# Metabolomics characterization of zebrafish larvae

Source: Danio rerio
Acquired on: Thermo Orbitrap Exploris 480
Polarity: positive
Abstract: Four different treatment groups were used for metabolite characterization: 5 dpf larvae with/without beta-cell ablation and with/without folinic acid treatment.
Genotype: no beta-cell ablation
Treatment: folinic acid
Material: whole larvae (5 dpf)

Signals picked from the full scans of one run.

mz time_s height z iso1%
92.286 277 1.9e5 - -
124.039 277 9.3e4 - -
801.552 277 8.6e4 - -
82.053 277 5.5e5 - -
210.062 277 1.5e5 - -
174.149 277 1.0e5 - -
86.840 277 1.0e5 - -
566.428 278 4.7e5 - -
634.481 278 1.2e5 1 45
847.568 278 1.2e5 - -
676.500 278 9.6e4 - -
89.396 279 5.7e5 - -
816.553 279 4.8e5 - -
191.048 279 3.9e5 1 24
813.527 279 3.8e5 - -
768.551 279 2.8e5 - -
763.509 279 2.6e5 - -
89.507 279 2.6e5 - -
728.523 279 2.5e5 1 39
86.729 279 2.3e5 - -
701.559 279 2.0e5 1 43
789.564 279 1.4e5 - -
608.465 279 1.4e5 1 37
89.620 279 1.2e5 - -
89.394 279 1.2e5 - -
694.923 279 9.4e4 - -
153.084 279 9.0e4 - -
842.569 279 8.2e4 - -
198.059 280 3.4e5 - -
85.076 280 2.0e5 - -
79.029 281 1.2e5 - -
738.544 281 1.4e5 - -
461.420 281 9.4e4 - -
774.565 281 9.3e4 - -
327.141 283 3.9e5 - -
274.274 283 1.7e5 - -
82.052 283 4.7e5 - -
478.447 283 1.7e5 1 38
89.620 283 1.5e5 - -
278.073 283 8.7e4 - -
817.557 284 2.5e5 - -
92.398 284 1.7e5 - -
265.075 284 1.3e5 - -
211.095 284 1.3e5 - -
202.107 284 1.3e5 - -
274.176 284 1.2e5 - -
94.953 284 9.8e4 - -
512.467 284 8.1e4 1 40
322.097 285 8.4e4 - -
352.115 285 8.4e4 - -
767.541 286 5.1e5 - -
89.620 286 1.8e5 - -
97.844 286 1.1e5 - -
86.840 289 1.4e5 - -
174.112 290 1.3e5 - -
882.591 290 7.9e5 1 25
280.104 290 7.7e5 - -
839.540 290 7.7e5 1 33
689.560 290 5.9e5 1 45
82.053 290 5.3e5 - -
351.112 290 4.7e5 - -
89.620 290 2.8e5 - -
734.577 290 2.5e5 1 43
265.155 290 2.4e5 1 19
678.507 290 2.0e5 - -
89.731 290 1.5e5 - -
97.844 290 1.3e5 - -
156.102 290 1.1e5 - -
479.345 290 1.0e5 2 41
78.176 290 1.0e5 - -
285.125 290 8.0e4 - -
143.081 292 2.1e5 - -
178.108 292 7.7e4 - -
334.125 292 1.8e5 - -
508.366 292 8.6e4 - -
496.806 293 9.3e4 - -
112.059 294 9.8e4 - -
310.274 295 7.9e5 - -
292.264 295 1.8e5 - -
240.109 295 1.4e5 - -
78.176 295 9.4e4 - -
89.620 296 3.1e5 - -
723.593 296 2.6e5 - -
85.076 296 1.8e5 - -
161.092 296 1.5e5 - -
474.291 296 9.5e4 - -
518.819 297 1.1e5 - -
326.075 298 4.5e5 - -
830.531 298 3.6e5 - -
304.102 298 2.5e5 - -
567.431 298 1.8e5 - -
311.278 298 1.6e5 - -
496.304 298 1.5e5 - -
281.107 298 9.4e4 - -
166.072 299 2.7e5 - -
235.119 299 1.0e5 - -
80.177 299 7.8e4 - -
705.527 300 1.8e5 - -
295.165 300 1.5e5 - -
286.201 300 9.7e4 - -
755.541 300 6.9e5 - -
82.053 300 5.9e5 - -
82.048 300 1.2e5 - -
679.511 300 1.0e5 - -
831.470 300 8.2e4 - -
340.173 302 3.9e5 - -
873.584 302 1.9e5 - -
584.859 302 1.9e5 - -
830.465 302 1.4e5 - -
326.146 302 1.1e5 - -
259.220 303 1.8e5 - -
92.286 304 7.5e5 - -
92.398 304 4.0e5 - -
540.331 304 2.1e5 2 94
718.583 304 1.8e5 - -
145.060 304 1.8e5 - -
92.284 304 1.6e5 - -
888.623 304 8.5e4 - -
704.523 305 4.1e5 - -
872.580 305 2.9e5 - -
518.317 305 2.1e5 - -
239.248 305 1.2e5 - -
562.845 307 1.6e5 - -
101.071 307 3.6e5 - -
83.060 307 1.4e5 - -
99.055 307 9.9e4 - -
136.062 309 7.3e5 - -
562.343 309 2.8e5 - -
137.038 309 1.3e5 - -
806.490 309 9.7e4 - -
272.100 309 9.5e4 - -
88.062 309 8.2e4 - -
300.290 311 4.6e5 1 22
89.396 311 1.4e5 - -
282.103 311 1.1e5 - -
182.104 311 1.0e5 - -
764.559 311 8.0e5 - -
282.279 311 2.9e5 - -
830.530 312 2.7e5 - -
298.096 312 1.2e5 - -
291.094 312 8.9e4 - -
584.357 313 3.1e5 - -
273.084 313 7.1e5 1 13
138.043 314 3.4e5 - -
159.028 315 7.5e5 - -
606.370 315 3.2e5 - -
202.144 315 1.5e5 - -
89.396 315 1.1e5 - -
88.062 315 9.1e4 - -
168.088 315 7.7e4 - -
145.053 316 5.1e5 - -
168.033 316 2.7e5 - -
182.048 316 2.3e5 - -
78.287 316 1.3e5 - -
629.386 317 9.6e4 - -
523.371 317 8.3e4 - -
137.039 317 1.7e5 - -
651.399 317 8.1e4 - -
282.089 318 4.8e5 - -
137.051 318 1.8e5 - -
85.076 319 2.1e5 - -
765.563 320 4.1e5 - -
316.223 320 2.2e5 - -
806.490 320 1.9e5 - -
742.539 320 1.7e5 1 68
606.871 320 1.7e5 - -
304.300 320 1.4e5 - -
815.542 320 1.1e5 - -
591.191 320 1.1e5 - -
750.504 320 1.0e5 1 54
781.485 320 1.0e5 - -
334.055 320 1.0e5 - -
139.050 320 9.4e4 - -
319.245 320 9.3e4 - -
78.174 320 9.2e4 - -
89.396 320 8.4e4 - -
731.542 321 6.3e5 - -
78.287 321 1.8e5 - -
92.398 321 1.7e5 - -
672.910 321 1.6e5 - -
137.040 321 1.5e5 - -
694.422 321 1.5e5 - -
86.952 321 1.2e5 - -
88.062 321 1.1e5 - -
719.573 321 9.8e4 - -
330.337 321 9.3e4 - -
327.141 321 9.2e4 - -
662.485 321 8.4e4 - -
628.383 322 3.1e5 2 52
263.143 322 2.9e5 - -
144.044 322 1.5e5 - -
864.554 322 9.9e4 - -
728.579 322 9.0e4 - -
703.656 322 9.0e4 - -
432.138 322 8.7e4 - -
738.447 322 7.8e4 - -
812.580 322 1.3e5 - -
89.843 322 1.0e5 - -
530.380 322 7.7e4 - -
650.396 323 2.6e5 - -
752.558 323 1.1e5 - -
374.132 323 1.1e5 - -
372.116 323 1.0e5 - -
193.060 323 9.6e4 - -
237.075 324 5.2e5 - -
236.062 324 2.7e5 - -
694.923 324 1.1e5 - -
299.096 324 8.7e4 - -
814.537 326 1.7e5 - -
650.897 326 2.0e5 - -
196.083 327 9.8e4 - -
672.409 328 1.9e5 1 44
181.059 328 1.1e5 - -
772.527 328 9.8e4 - -
82.053 328 5.3e5 - -
781.522 328 5.1e5 - -
533.185 328 4.4e5 1 25
257.114 328 1.5e5 - -
300.095 328 9.6e4 - -
78.176 329 4.6e5 - -
86.727 329 3.7e5 - -
236.094 329 2.6e5 - -
184.073 329 2.6e5 - -
716.523 329 2.3e5 1 51
781.651 329 1.7e5 - -
555.167 329 1.6e5 - -
86.952 329 1.4e5 - -
258.059 329 1.4e5 - -
89.842 329 1.2e5 - -
735.602 329 1.2e5 - -
84.062 329 1.1e5 - -
260.085 329 9.7e4 - -
221.080 329 9.0e4 - -
817.595 329 8.1e4 - -
865.626 329 7.9e4 - -
838.607 330 2.7e5 - -
236.090 330 2.2e5 - -
260.161 330 1.2e5 - -
236.098 330 1.2e5 - -
195.075 330 1.2e5 - -
651.399 330 1.0e5 - -
88.062 330 9.8e4 - -
831.521 330 8.5e4 - -
90.953 330 8.3e4 - -
198.155 330 9.7e4 - -
178.073 330 8.7e4 - -
247.167 331 1.2e5 - -
221.086 332 3.9e5 - -
727.575 332 1.7e5 - -
716.435 332 1.5e5 2 103
738.447 332 1.3e5 - -
238.064 332 1.3e5 - -
540.832 332 9.7e4 2 52
193.086 332 7.7e4 - -
92.286 332 1.1e5 - -
288.142 332 1.1e5 - -
780.481 333 3.6e5 1 41
802.535 333 2.7e5 1 49
188.092 333 2.4e5 - -
692.523 333 1.8e5 - -
816.591 333 1.6e5 - -
86.952 333 1.2e5 - -
89.842 333 1.2e5 - -
676.499 333 9.5e4 - -
238.081 334 7.8e5 - -
238.114 334 5.0e5 - -
858.597 334 2.7e5 - -
459.148 334 1.7e5 - -
218.067 334 1.4e5 - -
237.123 334 1.3e5 - -
780.675 334 1.2e5 - -
84.062 334 1.0e5 - -
498.165 334 7.9e4 - -
268.104 334 4.5e5 - -
780.648 334 3.4e5 - -
276.050 335 2.0e5 - -
195.141 335 1.1e5 - -
82.053 336 5.0e5 - -
351.153 336 9.6e4 - -
261.079 336 3.7e5 - -
193.091 336 2.5e5 - -
182.067 336 9.1e4 - -
166.068 337 9.6e4 - -
477.185 337 8.9e4 - -
204.093 337 7.7e4 - -
241.101 338 1.4e5 - -
283.151 339 7.7e4 - -
240.080 340 6.6e5 - -
606.369 340 1.1e5 - -
776.521 340 1.1e5 - -
302.207 340 3.7e5 - -
497.162 340 3.3e5 - -
238.118 340 2.7e5 - -
781.463 340 1.6e5 - -
84.062 340 1.3e5 - -
780.433 340 1.2e5 - -
92.622 340 9.9e4 - -
164.048 340 9.9e4 - -
756.599 340 8.6e4 - -
273.121 341 2.0e5 - -
238.060 341 1.0e5 - -
79.029 342 1.5e5 - -
414.337 342 1.4e5 - -
327.106 342 1.1e5 - -
401.143 342 3.6e5 - -
80.037 342 2.2e5 - -
817.595 342 8.1e4 - -
164.065 343 9.9e4 - -
278.106 344 3.2e5 - -
523.371 344 1.0e5 - -
174.059 344 2.0e5 - -
89.843 344 1.7e5 - -
194.104 344 8.7e4 - -
84.062 346 1.4e5 - -
238.064 346 1.1e5 - -
82.048 346 1.1e5 - -
650.898 346 8.3e4 2 61
174.065 346 7.9e4 - -
89.618 346 3.3e5 - -
165.054 346 3.0e5 - -
296.147 346 2.8e5 - -
796.582 346 2.5e5 1 51
86.953 346 1.5e5 - -
241.084 346 1.3e5 - -
716.562 346 1.3e5 - -
780.432 346 1.2e5 - -
875.600 346 1.2e5 - -
662.484 346 8.7e4 - -
84.286 346 8.0e4 - -
164.048 347 9.4e4 - -
121.076 349 1.6e5 - -
839.609 349 1.4e5 - -
175.144 349 1.0e5 - -
295.166 349 3.2e5 1 25
719.542 349 2.5e5 - -
779.577 349 2.2e5 - -
874.596 349 2.2e5 - -
89.843 349 2.2e5 - -
92.510 349 2.0e5 - -
86.953 349 1.7e5 - -
84.062 349 1.3e5 - -
859.603 349 1.1e5 - -
84.948 349 9.5e4 - -
741.525 349 9.3e4 - -
87.064 349 8.6e4 - -
82.400 349 8.3e4 - -
840.552 349 8.2e4 - -
727.574 350 8.8e4 - -
479.345 351 1.2e5 - -
101.071 351 3.1e5 - -
83.060 351 1.2e5 - -
99.055 351 1.0e5 - -
86.953 353 1.6e5 - -
896.631 353 1.0e5 - -
778.574 353 4.4e5 - -
790.536 353 4.0e5 - -
806.648 353 2.6e5 - -
89.843 353 2.3e5 - -
210.049 353 1.4e5 - -
720.556 353 1.4e5 - -
501.359 353 1.2e5 - -
84.062 353 1.1e5 - -
164.066 353 9.9e4 - -
84.948 353 9.1e4 - -
822.599 354 8.1e5 - -
186.039 354 3.2e5 - -
723.515 354 1.4e5 - -
235.111 354 1.1e5 - -
741.524 354 7.9e4 - -
86.953 355 1.5e5 - -
743.598 355 4.8e5 - -
127.087 355 1.7e5 - -
807.650 355 1.4e5 - -
84.062 355 1.0e5 - -
501.860 355 8.4e4 - -
823.604 356 4.1e5 - -
171.113 356 3.4e5 - -
791.540 356 2.2e5 - -
707.597 356 2.0e5 - -
772.584 356 1.3e5 - -
840.619 356 1.1e5 - -
85.076 357 1.3e5 - -
761.585 357 1.2e5 - -
810.585 357 4.1e5 1 20
82.400 357 1.4e5 - -
84.948 357 1.0e5 - -
718.538 358 4.8e5 - -
89.729 358 2.0e5 - -
690.544 358 1.2e5 - -
744.599 358 8.6e4 - -
717.592 359 5.5e5 - -
806.491 359 5.2e5 - -
238.057 359 3.7e5 - -
165.087 359 3.5e5 - -
785.586 359 3.1e5 1 27
807.474 359 2.2e5 - -
719.599 359 1.4e5 - -
486.353 359 7.9e4 - -
224.041 360 1.0e5 - -
766.574 361 6.1e5 - -
